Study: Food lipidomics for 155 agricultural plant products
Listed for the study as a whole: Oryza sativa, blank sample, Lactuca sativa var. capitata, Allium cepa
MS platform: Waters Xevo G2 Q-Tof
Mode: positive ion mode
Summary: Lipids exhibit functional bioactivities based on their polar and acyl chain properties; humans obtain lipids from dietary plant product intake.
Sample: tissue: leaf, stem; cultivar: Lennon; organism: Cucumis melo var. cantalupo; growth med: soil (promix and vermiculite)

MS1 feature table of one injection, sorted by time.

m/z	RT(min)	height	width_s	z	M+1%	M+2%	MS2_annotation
920.574	4.22	1.7e3	13	-	-	-
796.590	4.25	1.0e5	9	1	53	16
951.581	4.25	1.6e4	11	-	-	-
1500.105	4.25	5.6e3	13	1	83	-
919.556	4.25	4.1e3	11	-	-	-
746.565	4.25	4.1e3	15	-	-	-
1447.088	4.25	2.3e3	15	-	-	-
746.574	4.29	7.5e3	13	-	-	-
706.537	4.29	6.5e3	6	1	47	-
923.515	4.29	2.6e3	21	-	-	-
630.507	4.32	1.2e5	6	1	46	-	DG 36:6, C39H64O5 [M+NH4]+
579.532	4.32	4.0e4	8	1	38	-
751.546	4.32	2.0e4	8	1	39	-
769.576	4.32	1.7e4	13	-	-	-
562.493	4.32	1.4e4	8	-	-	-
1542.148	4.32	4.9e3	13	1	95	-
748.583	4.32	2.4e3	8	-	-	-
784.582	4.36	5.1e5	13	1	48	14
430.378	4.36	7.3e4	7	-	-	-
742.537	4.36	6.5e4	9	1	44	-	PE 36:3, C41H76NO8P [M+H]+
431.383	4.36	3.9e4	7	-	-	-
768.561	4.36	1.5e4	15	-	-	-
842.637	4.36	6.2e3	9	1	57	-
1568.164	4.36	5.9e3	9	1	94	-
772.588	4.39	4.7e4	7	1	47	14
429.371	4.39	3.1e4	7	-	-	-
810.599	4.39	2.6e4	11	1	51	-	PC 38:4, C46H84NO8P [M+H]+
734.568	4.39	2.4e4	9	1	40	-
551.421	4.39	2.9e3	15	-	-	-
552.426	4.39	1.8e3	18	-	-	-
925.533	4.43	4.8e3	11	1	72	-
907.520	4.50	5.8e5	7	1	73	38
906.515	4.50	1.2e4	14	-	-	-
569.434	4.50	4.5e3	14	1	44	-
760.582	4.53	1.1e5	13	1	49	14	PC 34:1, C42H82NO8P [M+H]+
922.508	4.53	2.5e3	7	-	-	-
921.505	4.53	2.4e3	5	-	-	-
568.427	4.53	2.4e3	9	-	-	-
965.582	4.53	1.9e3	14	-	-	-
798.608	4.56	2.4e4	9	1	54	15
896.674	4.56	6.1e3	9	1	59	-
632.523	4.59	1.0e5	7	1	45	10	DG 36:5, C39H66O5 [M+NH4]+
615.497	4.59	1.0e4	9	-	-	-
748.594	4.59	4.2e3	13	-	-	-
674.565	4.59	4.1e3	7	-	-	-
646.540	4.59	2.9e3	7	1	32	-
744.552	4.62	3.6e4	7	1	45	12
824.622	4.62	3.2e3	9	-	-	-
786.463	4.62	2.3e3	9	-	-	-
1531.138	4.62	1.8e3	5	-	-	-
786.597	4.65	2.9e5	11	1	48	14	PC 36:2, C44H84NO8P [M+H]+
597.485	4.65	3.9e3	7	-	-	-
808.583	4.65	2.5e3	12	-	-	-
774.600	4.68	5.4e3	10	1	55	-
844.653	4.68	3.0e3	14	-	-	-
569.431	4.73	4.6e3	14	1	44	-
907.518	4.76	1.0e5	8	1	74	41
776.613	4.76	1.2e4	8	1	51	-	PC 35:0, C43H86NO8P [M+H]+
568.425	4.76	3.7e3	9	-	-	-
906.519	4.76	3.1e3	12	-	-	-
885.545	4.76	1.8e3	10	-	-	-
608.522	4.80	2.6e5	7	1	41	10
591.496	4.80	3.0e4	9	1	37	-
650.564	4.80	1.2e4	9	1	35	-
770.566	4.80	1.1e4	8	1	46	-
613.476	4.80	8.3e3	10	-	-	-
649.551	4.80	5.5e3	9	-	-	-
800.627	4.80	2.7e3	16	-	-	-
678.566	4.80	2.4e3	9	-	-	-
816.653	4.83	3.2e4	9	-	-	-
800.618	4.83	6.1e3	15	1	20	-
622.539	4.83	3.9e3	9	1	40	-
842.588	4.83	2.8e3	15	-	-	-
838.636	4.83	1.9e3	8	-	-	-
634.539	4.87	6.0e4	10	1	41	-
812.616	4.87	2.4e4	14	1	52	-	PC 38:3, C46H86NO8P [M+H]+
573.484	4.87	1.2e4	14	-	-	-
676.586	4.87	4.1e3	11	-	-	-
648.556	4.87	2.0e3	6	-	-	-
617.513	4.90	4.9e3	9	-	-	-
451.355	4.93	6.2e3	7	-	-	-
599.500	4.93	4.7e3	11	1	31	-
891.525	4.96	1.5e4	6	1	59	-
798.647	4.96	4.1e3	11	1	53	-
783.579	4.96	2.3e3	15	-	-	-
894.538	4.96	2.2e3	4	-	-	-
903.564	4.96	2.2e3	13	-	-	-
788.616	4.99	2.2e4	15	1	49	18	PC 36:1, C44H86NO8P [M+H]+
890.497	4.99	2.0e3	3	-	-	-
924.711	5.00	1.8e3	6	1	58	28
463.414	5.02	3.5e3	3	-	-	-
429.371	5.03	7.6e3	13	1	32	-
622.541	5.03	2.5e3	6	-	-	-
830.672	5.05	1.4e4	6	1	45	18
772.589	5.05	7.2e3	9	1	51	-
409.382	5.05	2.1e3	7	-	-	-
842.599	5.05	2.0e3	7	-	-	-
610.540	5.07	1.3e5	6	1	42	10	C37H72NO5+
663.453	5.07	5.6e4	6	1	45	13
680.480	5.07	1.6e4	6	1	40	-
721.507	5.07	8.1e3	6	1	73	-
337.273	5.07	6.4e3	7	-	-	-
909.537	5.07	6.1e3	8	-	-	-
624.557	5.07	3.4e3	6	1	33	-
911.543	5.07	1.9e3	8	-	-	-
314.274	5.07	1.9e3	6	-	-	-
631.470	5.07	1.8e3	10	-	-	-
652.585	5.11	8.0e3	6	1	34	-
615.496	5.11	6.7e3	10	1	42	-
638.571	5.11	4.9e3	8	1	34	-
593.511	5.11	4.5e3	6	-	-	-
551.424	5.11	4.1e3	9	-	-	-
610.471	5.11	2.8e3	10	-	-	-
651.572	5.11	2.5e3	9	-	-	-
844.608	5.13	1.8e3	13	-	-	-
575.502	5.14	1.2e4	10	1	51	-
636.557	5.16	1.7e4	6	1	36	-	DG 36:3, C39H70O5 [M+NH4]+
565.567	5.16	1.2e4	5	-	-	-	C36H73N2O2+
814.634	5.16	8.6e3	10	1	57	14
850.659	5.16	5.0e3	5	-	-	-
885.556	5.19	4.4e4	5	1	63	17
654.599	5.21	5.6e3	9	-	-	-
953.602	5.21	1.8e3	13	-	-	-
894.878	5.24	2.8e3	7	1	70	-
894.700	5.24	2.7e3	7	-	-	-
893.545	5.26	9.5e5	10	1	71	38
1341.323	5.26	3.0e3	5	1	41	-
1341.816	5.26	2.1e3	7	-	-	-
895.394	5.28	2.9e3	12	2	69	-
892.538	5.30	1.0e5	7	-	-	-
570.445	5.30	9.6e3	8	1	52	-
891.535	5.30	4.9e3	14	-	-	-
938.542	5.30	3.7e3	6	1	47	16
844.690	5.32	7.2e4	7	1	53	16	C48H93NO10 [M+H]+
798.603	5.32	9.9e3	7	1	56	-
682.637	5.32	6.3e3	7	1	37	-
907.528	5.32	6.1e3	8	1	74	39
891.528	5.32	4.6e3	7	-	-	-
586.541	5.35	4.4e3	8	-	-	-
951.600	5.35	2.6e3	16	-	-	-
852.673	5.38	4.7e4	7	1	54	16
552.432	5.38	3.2e4	18	1	55	13
786.603	5.38	3.2e3	15	1	42	-
784.576	5.38	2.0e3	12	-	-	-
612.557	5.41	1.1e4	7	-	-	-	DG 34:1, C37H70O5 [M+NH4]+
758.567	5.41	4.4e3	44	1	46	-	PC 34:2, C42H80NO8P [M+H]+
756.551	5.41	3.7e3	47	-	-	-
870.620	5.41	3.7e3	26	-	-	-
551.504	5.41	3.2e3	7	1	55	-
954.575	5.41	2.3e3	8	-	-	-
639.610	5.44	2.7e3	7	-	-	-
826.680	5.47	3.2e4	7	1	58	-
784.661	5.47	9.3e3	9	1	55	11
808.666	5.47	7.1e3	8	1	52	-
668.619	5.47	5.5e3	9	-	-	-
977.744	5.47	2.1e3	9	-	-	-
535.429	5.49	2.1e4	15	1	49	8
749.624	5.49	1.6e4	9	1	53	-
545.509	5.49	8.4e3	7	-	-	-
577.515	5.49	3.5e3	5	-	-	-
551.426	5.49	2.9e3	24	-	-	-
993.768	5.49	1.9e3	9	-	-	-
858.703	5.52	3.7e4	8	1	48	21	C49H95NO10 [M+H]+
812.619	5.52	8.0e3	9	1	54	50
841.679	5.52	3.4e3	9	-	-	-
880.681	5.52	1.9e3	11	-	-	-
800.615	5.56	3.0e4	8	1	50	-	PE 40:2, C45H86NO8P [M+H]+
638.571	5.56	2.0e4	10	1	33	11	DG 36:2, C39H72O5 [M+NH4]+
951.591	5.56	2.4e3	11	-	-	-
893.539	5.60	2.3e5	8	1	76	41
892.530	5.60	2.1e4	9	-	-	-
952.599	5.60	2.4e3	13	1	48	-
479.446	5.60	1.8e3	19	-	-	-
866.677	5.63	1.9e3	11	1	34	-
854.681	5.66	1.3e5	7	1	60	18	C53H92NO7+
563.500	5.66	6.5e3	6	1	42	-
593.595	5.66	2.5e3	5	-	-	-
780.547	5.66	2.3e3	44	-	-	-
603.535	5.66	1.9e3	7	1	53	-
1072.766	5.68	6.0e3	6	-	-	-
1575.160	5.68	4.8e3	4	-	-	-
1577.159	5.68	3.7e3	4	-	-	-
842.654	5.68	2.2e3	6	-	-	-
682.630	5.70	1.1e5	5	1	49	12	C42H83NO5 [M+H]+
840.685	5.70	6.6e3	7	1	41	-
652.617	5.70	6.1e3	9	-	-	-
1044.764	5.70	4.9e3	8	1	70	-
915.556	5.70	2.4e3	8	1	71	-
704.613	5.70	1.9e3	5	-	-	-
978.751	5.72	2.6e3	6	1	57	-
741.691	5.72	1.9e3	6	-	-	-
664.587	5.76	2.8e3	11	1	44	-
757.556	5.76	1.7e3	20	-	-	-
872.713	5.78	7.6e4	7	1	61	19	C50H97NO10 [M+H]+
826.627	5.78	5.2e4	7	1	50	18	PE 42:3, C47H88NO8P [M+H]+
710.662	5.78	5.2e3	8	1	56	-
894.697	5.78	3.3e3	9	1	75	23
664.577	5.78	2.6e3	11	1	49	-
391.283	5.78	1.8e3	37	1	21	-
814.629	5.80	8.1e3	9	1	50	-
